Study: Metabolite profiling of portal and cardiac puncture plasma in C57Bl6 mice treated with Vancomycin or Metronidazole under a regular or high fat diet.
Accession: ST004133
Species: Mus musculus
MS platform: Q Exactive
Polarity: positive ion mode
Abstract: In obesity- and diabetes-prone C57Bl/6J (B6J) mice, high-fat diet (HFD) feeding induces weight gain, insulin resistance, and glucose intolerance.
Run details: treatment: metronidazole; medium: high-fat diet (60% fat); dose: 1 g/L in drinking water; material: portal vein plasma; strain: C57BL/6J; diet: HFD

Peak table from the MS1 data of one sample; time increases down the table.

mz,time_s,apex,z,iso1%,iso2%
270.204,116,2.9e5,-,-,-
76.383,116,2.9e5,-,-,-
511.346,116,2.9e5,-,-,-
202.143,116,2.8e5,-,-,-
363.308,116,2.8e5,-,-,-
229.178,116,2.8e5,-,-,-
115.075,116,2.7e5,-,-,-
546.397,116,2.7e5,-,-,-
300.287,116,2.6e5,-,-,-
482.226,116,2.4e5,-,-,-
132.101,116,2.3e5,-,-,-
279.091,116,2.2e5,-,-,-
223.168,116,2.2e5,-,-,-
159.944,116,2.1e5,-,-,-
182.117,116,2.0e5,-,-,-
164.106,116,2.0e5,-,-,-
342.064,117,7.7e5,-,-,-
242.210,117,7.4e5,-,-,-
391.281,117,5.8e5,1,34,-
232.042,117,4.0e5,-,-,-
175.147,117,3.8e5,-,-,-
216.195,117,3.8e5,-,-,-
256.189,117,3.6e5,-,-,-
198.148,117,3.3e5,-,-,-
181.121,117,3.0e5,-,-,-
101.059,117,3.0e5,-,-,-
216.158,117,2.7e5,-,-,-
254.210,117,2.2e5,-,-,-
87.044,117,2.1e5,-,-,-
185.030,117,2.0e5,-,-,-
375.124,117,2.0e5,-,-,-
572.433,117,2.0e5,-,-,-
173.116,117,1.4e6,-,-,-
246.058,117,9.9e5,-,-,-
163.132,117,9.7e5,-,-,-
347.219,117,9.3e5,-,-,-
71.085,117,7.6e5,-,-,-
417.183,117,5.9e5,-,-,-
84.080,117,4.9e5,-,-,-
373.271,117,4.5e5,-,-,-
141.000,117,4.0e5,-,-,-
197.153,117,2.8e5,-,-,-
242.173,117,2.8e5,-,-,-
129.090,117,2.4e5,-,-,-
131.533,117,2.3e5,-,-,-
143.106,117,2.2e5,-,-,-
258.058,117,6.7e5,-,-,-
274.199,117,5.3e5,-,-,-
158.026,117,1.4e6,-,-,-
200.091,117,2.2e5,-,-,-
682.121,118,7.9e5,-,-,-
683.128,118,6.2e5,-,-,-
261.131,118,4.9e5,-,-,-
647.153,118,3.6e5,1,48,-
332.329,118,3.1e5,-,-,-
684.118,118,2.8e5,-,-,-
646.144,118,2.7e5,-,-,-
685.124,118,2.0e5,-,-,-
73.064,118,2.0e5,-,-,-
728.163,118,2.0e5,-,-,-
304.298,118,5.4e5,-,-,-
262.178,118,3.1e5,-,-,-
240.151,118,1.9e5,-,-,-
207.158,118,1.7e6,1,13,-
269.184,118,3.4e5,-,-,-
131.106,118,2.6e5,-,-,-
89.059,118,2.1e5,-,-,-
189.111,118,2.1e5,-,-,-
140.106,118,3.5e5,-,-,-
286.210,119,4.8e5,1,22,-
224.184,119,3.0e5,-,-,-
231.061,119,2.7e5,-,-,-
170.117,119,2.3e5,-,-,-
87.080,119,6.2e5,-,-,-
105.090,119,5.1e5,-,-,-
189.063,119,2.4e5,-,-,-
182.019,119,2.3e5,-,-,-
461.855,119,2.3e5,-,-,-
463.853,119,2.0e5,-,-,-
244.062,119,1.0e6,-,-,-
83.060,119,8.6e5,-,-,-
283.173,119,4.3e5,-,-,-
231.083,119,2.8e5,-,-,-
130.049,119,2.8e5,-,-,-
206.065,119,1.9e5,-,-,-
74.096,119,2.7e6,-,-,-
233.075,119,3.0e5,-,-,-
145.060,119,2.6e5,-,-,-
230.145,119,2.3e5,-,-,-
274.076,120,2.1e6,1,8,-
189.069,120,1.5e6,1,11,-
79.021,120,6.1e5,-,-,-
232.068,120,5.6e5,-,-,-
130.060,120,4.2e5,-,-,-
276.128,120,2.1e5,-,-,-
231.081,120,1.9e5,-,-,-
85.039,120,1.8e5,-,-,-
338.048,120,1.2e6,-,-,-
300.199,120,5.7e5,-,-,-
74.096,120,2.9e6,-,-,-
713.061,120,1.4e6,1,13,78
340.045,120,9.3e5,-,-,-
174.050,120,7.5e5,-,-,-
336.051,120,6.6e5,-,-,-
709.067,120,6.1e5,-,-,-
342.042,120,5.2e5,-,-,-
196.125,120,3.0e5,-,-,-
711.064,121,1.2e6,-,-,-
446.051,121,8.9e5,-,-,-
444.054,121,7.9e5,-,-,-
501.051,121,5.3e5,-,-,-
179.039,121,4.0e5,-,-,-
391.051,121,3.3e5,-,-,-
320.241,121,2.0e5,-,-,-
495.060,121,1.9e5,-,-,-
448.048,121,6.5e5,-,-,-
497.057,121,5.5e5,-,-,-
285.045,121,5.0e5,-,-,-
393.048,121,3.6e5,-,-,-
287.042,121,3.1e5,-,-,-
719.052,121,2.8e5,-,-,-
450.045,121,2.3e5,-,-,-
717.055,121,7.0e5,-,-,-
499.054,121,6.9e5,-,-,-
256.174,121,4.7e5,-,-,-
283.048,121,3.0e5,-,-,-
344.225,121,2.8e5,-,-,-
233.156,121,2.4e5,-,-,-
287.194,121,1.8e5,-,-,-
74.096,121,3.1e6,1,5,-
177.043,121,3.7e5,-,-,-
442.057,121,3.3e5,-,-,-
102.127,122,5.3e5,-,-,-
223.987,122,2.7e5,-,-,-
86.096,123,2.7e5,-,-,-
167.153,123,2.1e5,-,-,-
123.080,123,3.0e6,-,-,-
232.153,123,2.0e6,-,-,-
460.266,123,4.6e5,1,35,-
304.209,123,2.1e5,-,-,-
231.115,123,6.4e5,-,-,-
171.185,123,2.0e5,-,-,-
369.349,124,1.3e6,1,28,6
123.080,124,2.7e6,-,-,-
370.059,125,2.9e5,-,-,-
74.096,125,2.0e6,-,-,-
387.085,127,4.1e5,-,-,-
202.070,127,1.9e5,-,-,-
74.096,128,1.4e6,-,-,-
240.179,128,2.0e5,-,-,-
250.986,132,3.0e5,-,-,-
624.442,132,2.3e5,1,38,-
206.101,134,2.7e5,-,-,-
333.188,135,6.8e5,1,21,-
189.075,135,3.8e5,-,-,-
417.182,136,5.1e5,1,21,-
144.981,136,3.1e5,-,-,-
300.178,136,2.2e5,-,-,-
146.980,136,2.0e5,-,-,-
350.215,136,1.9e5,-,-,-
371.121,137,4.2e5,-,-,-
252.158,137,2.3e5,-,-,-
254.173,137,2.0e5,-,-,-
389.151,138,5.9e5,1,18,-
253.118,138,7.5e5,1,14,-
313.160,138,3.6e5,-,-,-
195.076,138,2.2e5,-,-,-
291.178,138,9.3e5,1,16,-
248.148,138,5.6e5,-,-,-
336.235,138,2.7e5,-,-,-
641.255,138,1.8e5,1,40,-
195.101,139,4.9e5,-,-,-
177.090,139,3.8e5,-,-,-
352.303,139,3.4e5,-,-,-
172.169,139,3.1e5,-,-,-
380.334,139,2.8e5,1,35,-
253.141,139,1.9e5,-,-,-
124.083,139,1.9e5,-,-,-
333.142,139,2.5e6,1,19,2
256.225,139,1.4e6,1,16,-
315.132,139,1.3e6,1,18,-
386.140,139,8.8e5,1,25,-
150.091,139,5.3e5,-,-,-
205.106,139,4.5e5,-,-,-
344.094,139,4.2e5,-,-,-
458.345,139,3.5e5,1,23,-
258.205,139,3.4e5,-,-,-
278.158,139,3.0e5,-,-,-
232.189,139,2.8e5,-,-,-
489.206,139,2.6e5,-,-,-
256.161,139,2.0e5,-,-,-
611.245,139,2.0e5,-,-,-
391.147,139,2.0e5,-,-,-
211.168,139,2.5e6,1,14,-
155.106,139,2.3e6,1,10,-
193.158,139,1.9e6,1,13,-
273.252,139,1.5e6,1,15,-
175.147,139,9.8e5,1,12,-
137.095,139,8.0e5,1,10,-
190.143,139,7.9e5,1,11,-
261.131,139,6.7e5,-,-,-
167.106,139,4.1e5,-,-,-
119.085,139,3.5e5,-,-,-
95.085,139,3.5e5,-,-,-
109.101,139,3.2e5,-,-,-
303.178,139,3.1e5,-,-,-
360.161,139,2.9e5,-,-,-
254.210,139,2.4e5,-,-,-
496.205,139,2.1e5,-,-,-
240.194,139,2.1e5,-,-,-
229.179,139,2.0e5,-,-,-
164.106,139,2.0e5,-,-,-
559.170,139,1.4e6,1,26,8
363.217,139,9.6e5,-,-,-
197.153,139,8.0e5,1,14,-
87.080,139,6.9e5,-,-,-
166.085,139,6.6e5,-,-,-
105.090,139,6.1e5,-,-,-
179.142,139,5.1e5,-,-,-
250.176,139,4.6e5,-,-,-
161.132,139,3.2e5,-,-,-
645.287,139,2.9e5,1,36,-
375.152,139,2.6e5,-,-,-
394.223,139,2.3e5,-,-,-
444.293,139,2.2e5,-,-,-
540.231,139,2.1e5,1,40,-
73.064,139,2.1e5,-,-,-
466.407,139,2.0e5,-,-,-
215.163,139,1.9e5,-,-,-
272.220,139,1.9e5,-,-,-
153.090,140,2.0e6,1,10,-
246.058,140,8.9e5,-,-,-
346.146,140,6.0e5,-,-,-
131.106,140,5.2e5,-,-,-
217.161,140,4.7e5,-,-,-
358.109,140,4.5e5,-,-,-
185.030,140,4.4e5,-,-,-
259.236,140,3.7e5,-,-,-
191.127,140,2.8e5,-,-,-
300.287,140,2.0e5,-,-,-
200.164,140,1.4e6,1,13,-
141.090,140,1.2e6,1,11,-
438.376,140,4.4e5,1,25,-
452.392,140,4.3e5,1,31,-
289.246,140,3.5e5,-,-,-
331.209,140,2.7e5,-,-,-
183.137,140,1.9e5,-,-,-
253.053,140,1.3e6,1,9,-
232.068,140,1.0e6,-,-,-
212.163,140,7.9e5,1,13,-
224.184,140,6.5e5,1,13,-
279.091,140,4.2e5,-,-,-
218.153,140,2.2e5,-,-,-
370.059,140,7.6e5,1,14,-
230.174,140,7.3e5,1,17,-
145.060,140,4.6e5,-,-,-
189.063,140,4.6e5,-,-,-
182.019,140,3.4e5,-,-,-
263.147,140,3.0e5,-,-,-
364.221,140,1.9e5,-,-,-
187.125,140,1.8e5,-,-,-
159.101,141,7.7e5,-,-,-
160.071,141,1.9e5,-,-,-
139.075,141,1.0e6,1,10,-
249.031,141,6.6e5,-,-,-
424.360,141,4.5e5,-,-,-
276.128,141,3.5e5,-,-,-
244.225,141,3.5e5,-,-,-
210.111,141,3.4e5,-,-,-
257.050,141,1.9e5,-,-,-
342.064,141,1.4e6,1,14,-
128.045,141,6.2e5,-,-,-
186.148,141,4.7e5,-,-,-
149.026,141,2.7e5,-,-,-
198.148,142,7.1e5,1,14,-
396.329,142,5.8e5,1,27,-
203.076,143,9.4e5,-,-,-
191.106,143,7.1e5,-,-,-
242.210,143,9.6e5,-,-,-
102.091,143,5.7e5,-,-,-
217.055,143,1.6e6,1,7,-
174.050,143,1.4e6,-,-,-
216.158,143,8.2e5,-,-,-
212.091,143,3.8e5,-,-,-
502.371,143,3.0e5,1,30,-
424.303,143,2.9e5,1,26,-
219.173,143,2.0e5,-,-,-
361.137,143,1.3e6,1,22,-
302.230,143,7.8e5,1,17,-
171.050,144,3.0e5,-,-,-
305.157,144,1.9e5,-,-,-
171.148,145,2.1e6,1,10,-
109.101,145,2.1e5,-,-,-
202.143,146,5.5e5,1,20,-
286.210,146,2.4e5,-,-,-
288.215,146,1.2e6,1,14,-
184.132,147,4.5e5,-,-,-
137.070,147,2.4e5,-,-,-
223.987,147,3.8e5,-,-,-
373.271,148,6.1e5,-,-,-
128.106,148,2.9e5,-,-,-
426.318,148,1.2e6,1,32,5
682.121,148,3.5e5,-,-,-
683.128,148,3.2e5,-,-,-
391.281,149,8.7e5,1,28,-
272.184,149,4.2e5,1,15,-
214.142,149,2.1e5,-,-,-
132.101,150,2.5e6,-,-,-
216.194,150,1.9e6,-,-,-
256.189,150,2.9e5,1,15,-
274.199,150,1.2e6,1,16,-
156.101,150,1.1e6,-,-,-
332.252,150,5.6e5,-,-,-
269.184,150,3.6e5,1,18,-
158.117,150,2.8e5,-,-,-
170.117,151,1.1e6,-,-,-
217.198,151,2.4e5,-,-,-
146.059,152,2.0e5,-,-,-
182.080,152,1.8e5,-,-,-
188.127,152,5.5e5,-,-,-
463.853,152,1.9e5,-,-,-
251.184,153,4.8e5,-,-,-
114.029,153,3.0e5,-,-,-
86.096,153,5.4e5,-,-,-
461.855,153,2.0e5,-,-,-
171.075,154,2.4e5,-,-,-
242.173,154,3.8e5,-,-,-
338.048,154,4.6e5,-,-,-
340.045,154,3.9e5,-,-,-
235.168,154,2.9e5,1,22,-
172.071,155,2.4e6,-,-,-
141.040,157,3.4e5,-,-,-
177.090,157,1.4e6,1,12,-
260.184,158,2.7e5,-,-,-
184.046,158,2.6e5,-,-,-
247.053,158,5.6e5,1,12,-
193.143,158,8.2e5,-,-,-
349.235,158,3.5e5,1,23,-
165.075,158,5.3e5,-,-,-
223.026,158,4.7e5,-,-,-
228.158,158,3.7e5,-,-,-
250.986,158,3.1e5,-,-,-
444.054,159,3.0e5,-,-,-
135.101,160,3.8e5,-,-,-
299.147,160,7.6e5,1,17,-
135.080,160,6.5e5,-,-,-
151.005,160,5.6e5,-,-,-
711.064,160,4.3e5,-,-,-
200.127,162,5.8e5,-,-,-
195.083,162,2.6e5,-,-,-
784.659,162,1.8e5,1,60,-
194.080,164,2.6e6,-,-,-
336.051,164,2.7e5,-,-,-
440.355,164,3.3e5,-,-,-
76.039,165,2.0e5,-,-,-
259.187,166,3.2e5,-,-,-
174.112,167,9.8e5,1,10,-
234.086,167,4.2e5,-,-,-
161.080,167,2.4e5,-,-,-
74.060,169,4.8e5,-,-,-
243.096,170,2.6e5,-,-,-
201.101,170,3.4e5,-,-,-
127.049,170,3.0e6,-,-,-
217.055,170,1.7e6,1,7,-
174.050,170,1.4e6,-,-,-
233.091,170,1.1e6,1,13,-
186.111,170,4.3e5,-,-,-
292.163,170,3.8e5,1,17,-
130.064,170,3.0e5,-,-,-
229.096,170,3.0e5,1,16,-
294.139,171,3.4e5,-,-,-
446.051,172,2.9e5,-,-,-
205.096,172,2.6e5,-,-,-
181.052,173,4.0e5,-,-,-
700.566,173,3.0e5,1,47,-
165.111,173,2.9e5,-,-,-
713.061,173,5.2e5,-,-,-
715.058,173,4.1e5,-,-,-
717.055,173,2.5e5,-,-,-
249.081,174,2.4e5,-,-,-
172.096,174,3.8e5,-,-,-
237.168,174,3.7e5,-,-,-
144.981,174,3.0e5,-,-,-
83.049,175,2.4e5,-,-,-
499.054,175,2.1e5,-,-,-
448.048,175,2.1e5,-,-,-
709.067,176,2.4e5,-,-,-
267.096,176,1.9e5,-,-,-
158.080,177,9.2e5,1,8,-
74.096,177,7.5e5,-,-,-
137.070,177,3.1e5,-,-,-
114.037,177,1.0e6,-,-,-
337.173,177,3.0e5,-,-,-
113.038,177,2.2e5,-,-,-
210.111,177,2.0e5,-,-,-
114.031,178,2.0e5,-,-,-
81.033,179,2.0e5,-,-,-
179.127,179,5.7e5,-,-,-
76.272,179,3.7e5,-,-,-
262.036,180,2.3e5,-,-,-
